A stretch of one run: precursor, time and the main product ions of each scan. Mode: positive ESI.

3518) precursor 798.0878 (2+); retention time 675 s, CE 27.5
125.000 4
184.074 100
185.076 10
359.585 3
420.584 3
502.332 6
535.491 4

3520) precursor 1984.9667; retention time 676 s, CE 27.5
139.015 10
183.205 10
184.074 89
198.090 41
312.385 11
342.617 11
424.459 11
448.307 12
502.330 100
503.336 15
506.362 62
522.286 11
524.858 12
603.543 32
604.540 15
663.445 16
805.582 43
824.555 29
948.560 15
1041.569 13
1198.380 19
1198.895 19

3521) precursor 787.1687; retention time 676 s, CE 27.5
86.097 4
184.074 100
185.078 3

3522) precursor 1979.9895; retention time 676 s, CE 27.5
146.982 10
184.074 100
185.078 7
198.089 4
603.537 4
625.518 16
626.523 11
627.528 4
749.511 10
750.514 5
786.607 3
787.608 4
808.586 10
809.590 10
810.594 4

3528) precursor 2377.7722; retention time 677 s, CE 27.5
168.985 7
184.074 100
198.089 21
199.479 7
211.689 8
304.698 8
336.346 9
506.362 12
549.954 10
557.972 9
603.540 18
625.520 38
626.521 31
627.527 12
675.900 10
749.517 23
808.591 38
809.590 24
1060.474 11
1399.429 14

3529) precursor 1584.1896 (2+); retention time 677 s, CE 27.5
502.332 20
503.334 5
506.364 8
603.536 21
604.536 9
625.519 76
626.523 32
749.511 67
750.513 30
751.523 5
786.602 39
787.607 20
800.620 6
808.585 100
809.588 43
810.594 5
1190.882 4
1572.218 4
1573.204 5
1584.175 8
1594.183 5
1595.161 5

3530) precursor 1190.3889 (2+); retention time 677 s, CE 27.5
184.074 100
198.089 3
354.437 3
502.329 3
603.538 9
625.519 31
626.525 10
749.509 22
750.520 6
786.606 11
808.585 24
809.591 9
1926.486 4

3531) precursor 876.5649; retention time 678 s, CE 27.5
86.097 35
86.904 3
91.950 14
109.102 4
146.982 100
184.073 4
372.156 4
465.237 5
528.740 4
603.541 22
625.518 79
749.513 40
808.582 25

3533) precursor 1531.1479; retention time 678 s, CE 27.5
125.001 4
184.074 100
185.078 8
342.321 3
407.715 3

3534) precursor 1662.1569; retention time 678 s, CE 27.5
134.929 7
136.545 7
145.104 8
146.982 35
176.118 7
178.869 8
218.894 8
261.094 9
299.061 10
436.632 11
603.537 27
625.519 100
749.517 58
808.580 75
856.269 13
986.060 13
1362.499 14

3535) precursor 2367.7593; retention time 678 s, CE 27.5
184.074 100
198.090 10
243.441 5
341.177 5
511.099 6
522.696 6
603.534 7
604.548 9
625.518 49
626.525 22
749.506 28
750.511 9
786.605 9
808.586 50
809.592 14
1748.457 8
2009.328 8

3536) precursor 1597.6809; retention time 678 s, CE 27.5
125.000 3
146.982 9
184.074 100
185.077 6
625.517 7
626.522 7
627.526 5
749.512 3
750.516 4
809.586 4
810.591 4

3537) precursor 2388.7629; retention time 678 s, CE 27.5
184.074 59
198.090 23
298.373 13
346.631 13
603.537 26
617.220 15
625.517 100
626.525 45
627.534 21
749.511 57
750.524 27
765.485 18
808.594 55
809.591 37
1048.044 17
1660.550 20

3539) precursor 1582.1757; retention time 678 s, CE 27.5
115.543 3
116.730 4
141.848 4
146.982 18
167.980 4
184.074 100
185.078 8
194.780 4
202.410 5
205.000 4
264.061 5
307.241 5
467.045 7
504.834 6
625.522 20
749.518 12
779.372 7
808.576 14
983.743 7
1237.438 7

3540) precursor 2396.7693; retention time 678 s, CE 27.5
184.074 50
198.089 9
298.761 6
351.766 6
465.236 8
603.541 25
604.541 8
606.365 6
625.519 100
626.518 44
649.525 10
650.533 10
651.536 10
749.511 53
750.518 22
751.518 11
808.587 69
809.586 41
810.601 13
812.516 9
1544.687 9
1746.857 9

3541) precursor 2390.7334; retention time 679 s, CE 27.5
167.315 9
170.120 9
182.893 9
184.074 63
198.091 22
235.684 10
248.502 11
277.368 10
283.575 10
445.447 15
603.535 28
625.520 100
626.524 43
649.519 15
749.515 78
750.523 22
808.583 62
809.592 44
1573.820 16

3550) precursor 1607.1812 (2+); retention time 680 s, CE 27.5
379.078 6
502.065 6
603.539 24
604.542 9
625.519 100
626.519 40
627.538 7
649.518 41
650.522 20
676.078 7
733.130 7
749.512 70
750.514 33
773.518 25
774.520 9
808.584 100
809.591 37
832.586 26
833.587 11
837.132 6
1194.147 7
1693.160 7

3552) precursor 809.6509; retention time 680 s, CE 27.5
86.097 28
87.100 4
91.950 7
95.086 3
146.982 100
147.985 4
184.074 30
604.540 17
625.518 7
626.522 45
750.513 11

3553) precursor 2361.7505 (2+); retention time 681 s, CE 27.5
426.901 7
590.536 8
625.520 49
626.523 17
712.789 10
749.513 42
750.517 17
786.605 37
787.609 24
808.586 100
809.598 38
1573.205 13

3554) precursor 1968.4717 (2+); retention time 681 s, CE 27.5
276.785 4
351.073 4
603.539 11
604.539 8
625.519 58
626.523 25
692.327 5
749.514 49
750.516 21
786.603 45
787.605 27
788.607 8
800.627 6
808.586 100
809.588 52
810.594 7
1523.696 6
1572.216 9
1594.199 6
1595.173 7
1962.572 6
2576.335 6

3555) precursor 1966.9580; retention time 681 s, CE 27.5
184.074 100
185.078 5
625.518 6
749.511 4
786.599 6
787.607 3
808.589 4

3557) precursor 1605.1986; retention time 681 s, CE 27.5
125.001 4
146.982 12
148.252 5
167.815 6
184.074 100
185.077 7
190.806 6
210.447 6
297.652 7
379.587 7
407.999 9
476.536 9
625.520 11
647.852 9
825.651 8
936.730 8

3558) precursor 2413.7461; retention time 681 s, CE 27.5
184.074 20
240.474 9
299.951 10
465.232 12
603.541 18
625.522 100
626.520 46
749.507 55
750.518 23
808.587 58
809.591 35
1044.981 15

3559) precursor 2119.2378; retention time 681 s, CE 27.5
146.982 41
184.074 11
184.769 8
192.141 10
220.364 9
257.068 10
276.094 8
283.484 9
500.170 12
603.541 20
625.518 100
626.521 29
749.514 30
750.515 18
808.584 50
809.596 17
839.785 14
1261.270 15
1631.547 17
1827.919 15

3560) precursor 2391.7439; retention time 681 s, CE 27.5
168.897 7
170.888 8
184.074 40
198.091 12
232.353 9
252.802 10
294.285 12
298.047 10
515.825 10
603.537 26
625.519 100
626.526 25
749.506 53
750.514 21
808.588 76
809.596 32
2100.814 16

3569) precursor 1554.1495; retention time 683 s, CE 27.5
125.000 3
184.074 100
185.078 6

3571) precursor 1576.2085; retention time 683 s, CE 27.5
125.000 3
146.982 17
184.074 100
185.078 18
186.078 8
603.538 11
625.519 40
749.512 24
808.585 19

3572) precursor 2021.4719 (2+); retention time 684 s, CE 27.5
603.537 16
625.519 60
626.520 15
627.539 4
749.512 53
750.510 16
756.013 4
808.584 100
809.595 27
810.591 5
1594.152 11
2030.691 5
2485.844 6

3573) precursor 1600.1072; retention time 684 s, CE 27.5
125.000 4
146.982 17
184.074 100
185.077 14
507.863 5
603.537 5
604.540 5
625.518 13
626.522 12
627.529 7
649.520 8
749.516 8
750.515 7
751.533 4
808.585 5
809.592 8
813.522 4
1245.850 3
1295.083 3
1596.217 4

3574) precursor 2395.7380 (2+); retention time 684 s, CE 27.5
445.872 8
603.542 13
625.518 64
626.523 37
649.521 15
749.513 61
750.515 24
808.584 100
809.590 54
810.588 16
1024.526 13
1594.167 17
2787.895 12
3512.975 12

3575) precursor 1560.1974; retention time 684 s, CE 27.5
146.983 5
155.456 5
166.463 5
184.074 100
185.077 10
197.350 4
328.245 5
882.357 7

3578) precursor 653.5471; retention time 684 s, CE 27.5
57.071 41
67.055 54
71.086 74
81.071 42
91.055 43
91.953 100
105.070 46
155.009 44
484.104 53
537.196 57

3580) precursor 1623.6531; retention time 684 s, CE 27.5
146.982 14
184.074 100
185.078 4
380.830 3
507.495 4
507.568 5
507.658 4
603.541 5
604.542 4
625.519 19
626.529 7
711.683 4
749.515 11
750.518 4
806.972 5
808.588 8
1109.193 5

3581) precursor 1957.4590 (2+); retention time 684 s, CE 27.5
559.838 27
625.523 42
749.512 65
786.607 48
808.588 100
809.588 51
1600.823 31
1601.253 35
2765.806 32
2997.594 40

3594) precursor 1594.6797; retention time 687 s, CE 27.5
146.982 45
198.090 6
465.239 5
603.536 28
625.519 100
626.521 8
749.512 52
750.515 5
808.585 46
809.584 4

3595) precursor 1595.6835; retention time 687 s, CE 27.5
146.982 77
184.074 25
198.090 8
465.240 5
603.537 26
604.540 19
625.519 100
626.522 73
627.529 4
749.512 52
750.515 39
808.586 45
809.589 41
810.589 4

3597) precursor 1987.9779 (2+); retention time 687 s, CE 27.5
325.780 4
603.535 21
625.519 77
626.525 19
749.510 81
750.520 17
800.618 6
808.583 100
809.588 27
810.591 8
816.795 6
1173.744 6
1384.764 6
1594.207 7
2144.734 6
2756.972 6
2763.566 7

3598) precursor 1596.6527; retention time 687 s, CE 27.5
146.982 32
184.074 100
198.090 6
603.537 9
604.542 8
605.544 4
625.519 34
626.522 33
627.526 14
749.511 16
750.515 18
751.521 9
786.597 3
808.587 12
809.589 15
810.595 10

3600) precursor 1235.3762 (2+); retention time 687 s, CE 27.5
198.088 3
465.239 5
603.538 20
625.518 86
626.521 20
749.512 68
750.514 18
808.585 100
809.590 31
2174.982 4

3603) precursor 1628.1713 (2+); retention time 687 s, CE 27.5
307.698 5
440.369 6
502.081 5
521.128 6
603.542 16
625.520 80
626.526 18
749.513 64
750.513 14
808.586 100
809.588 28
1462.210 6
1970.349 7

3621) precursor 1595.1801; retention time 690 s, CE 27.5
146.982 77
184.074 9
198.090 8
465.240 5
603.537 31
604.541 14
625.519 100
626.522 63
749.512 51
750.516 36
808.586 45
809.588 37

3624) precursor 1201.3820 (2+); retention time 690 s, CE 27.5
603.537 28
603.629 3
604.539 6
625.519 100
626.521 24
749.512 60
749.641 3
750.514 17
808.584 82
808.738 3
809.589 26

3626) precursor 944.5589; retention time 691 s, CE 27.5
86.097 27
89.017 6
91.950 30
91.956 10
146.982 100
238.037 6
388.937 5
467.818 5
595.548 6
603.539 29
625.519 93
749.514 50
808.584 42

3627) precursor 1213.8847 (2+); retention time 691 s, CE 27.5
203.994 9
257.169 10
300.702 10
392.168 11
432.081 12
443.261 12
464.839 12
603.538 29
604.545 27
625.520 98
626.522 65
649.518 56
650.524 48
749.509 78
750.527 51
773.518 32
808.587 100
809.593 54
832.592 25
833.589 20

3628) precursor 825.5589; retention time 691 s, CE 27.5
86.097 7
162.956 6
184.074 100
185.077 13

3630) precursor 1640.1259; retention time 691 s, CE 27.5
128.739 10
131.018 10
139.296 11
146.982 73
182.932 14
185.358 10
226.419 12
249.977 13
350.667 14
531.986 17
603.541 24
625.515 100
626.524 20
749.515 63
808.585 32
1129.022 18

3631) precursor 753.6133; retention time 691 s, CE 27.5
86.097 4
91.950 7
184.074 100

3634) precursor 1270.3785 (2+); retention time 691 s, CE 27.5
229.004 10
431.574 11
566.813 13
603.539 23
625.515 81
626.525 32
660.594 14
685.027 12
749.513 63
750.518 46
786.814 14
808.585 100
809.586 52
1038.395 13
1434.193 14
2393.604 18

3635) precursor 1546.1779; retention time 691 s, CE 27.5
124.999 4
129.909 4
146.983 7
184.074 100
222.916 7
236.441 6
328.430 7
625.519 11
749.515 11
1420.772 12

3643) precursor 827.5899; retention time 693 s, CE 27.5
86.097 8
91.950 27
168.850 5
184.074 100
185.078 27
186.079 15
573.143 7
680.563 6

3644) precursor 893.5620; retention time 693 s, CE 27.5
86.097 43
91.953 20
104.992 7
112.962 6
146.982 96
317.893 7
373.355 9
496.200 7
603.536 21
609.112 8
625.518 100
673.564 8
709.569 9
710.582 25
749.515 53
808.587 36

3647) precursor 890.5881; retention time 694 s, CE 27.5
86.097 30
91.951 44
91.956 11
116.079 9
146.982 100
185.155 10
198.762 11
214.120 10
323.999 12
603.537 25
625.517 86
649.524 13
749.504 35
808.580 22

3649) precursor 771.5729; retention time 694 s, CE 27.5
86.097 5
146.982 13
184.074 100
185.077 4
566.519 4
588.503 4
630.552 5

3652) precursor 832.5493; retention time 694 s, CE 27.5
67.055 3
81.070 4
86.097 46
95.086 5
120.966 3
146.982 82
184.074 8
222.014 17
341.306 9
489.238 5
627.535 13
649.518 100
773.509 13

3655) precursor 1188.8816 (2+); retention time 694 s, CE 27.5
322.358 39
386.959 33
599.508 67
625.515 100
660.268 47
749.516 92
808.582 85
823.655 47
1506.355 53

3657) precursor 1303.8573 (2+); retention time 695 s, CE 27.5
213.496 24
273.513 27
313.026 28
603.549 35
625.521 70
629.110 31
638.512 35
674.334 35
737.264 32
749.515 94
808.590 100
824.535 44
1074.115 37
2094.959 40

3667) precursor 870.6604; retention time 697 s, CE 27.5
86.097 7
91.954 3
146.982 5
184.074 100
687.534 4

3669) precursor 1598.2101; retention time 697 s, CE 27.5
125.000 4
146.982 12
163.725 3
184.074 100
185.745 3
399.250 4
552.128 5
609.399 5
625.522 4
649.526 6
749.515 5
854.545 5

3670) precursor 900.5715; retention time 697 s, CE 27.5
70.050 8
72.933 8
86.097 36
91.951 31
146.982 36
147.902 9
173.908 9
179.052 10
235.753 8
250.304 9
334.948 10
341.306 13
343.062 9
358.903 11
439.494 10
448.504 9
612.088 9
623.794 11
649.519 100
773.500 27
832.577 18
848.512 10

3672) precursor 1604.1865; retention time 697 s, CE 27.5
146.982 90
151.181 15
184.074 94
196.302 14
225.802 17
240.284 14
242.429 15
249.303 15
321.781 17
333.092 23
345.152 18
427.828 18
625.523 65
626.547 20
675.535 100
676.542 82
677.542 28
683.076 23
749.514 30
759.534 58
800.533 49
964.192 22

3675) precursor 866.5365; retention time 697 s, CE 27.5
67.885 11
86.097 17
91.954 39
146.982 48
184.074 100
185.078 20
306.116 13
625.516 49
749.512 16
808.570 21

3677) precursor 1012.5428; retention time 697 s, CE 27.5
87.003 21
91.950 100
146.983 44
204.076 21
625.517 34
749.510 29
808.584 27

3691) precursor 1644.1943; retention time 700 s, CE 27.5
146.982 59
184.074 17
198.089 13
465.244 7
603.539 10
604.548 8
625.519 58
626.521 25
651.528 5
653.559 7
654.558 9
675.535 100
676.536 47
676.635 4
749.513 34
750.516 13
799.527 40
800.532 24
808.584 22
809.592 14
858.593 23
859.595 17

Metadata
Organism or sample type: Mus musculus
Mass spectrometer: Thermo Q Exactive Orbitrap
Study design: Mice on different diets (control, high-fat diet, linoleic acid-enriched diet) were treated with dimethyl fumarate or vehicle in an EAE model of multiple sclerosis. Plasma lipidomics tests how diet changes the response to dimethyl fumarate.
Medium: high-fat diet
Material: blood plasma
Treatment: vehicle
Sample: chromatography: Reversed phase; Thermo Acclaim C30 (150 x 2.1mm,3um); sample source: Plasma
Data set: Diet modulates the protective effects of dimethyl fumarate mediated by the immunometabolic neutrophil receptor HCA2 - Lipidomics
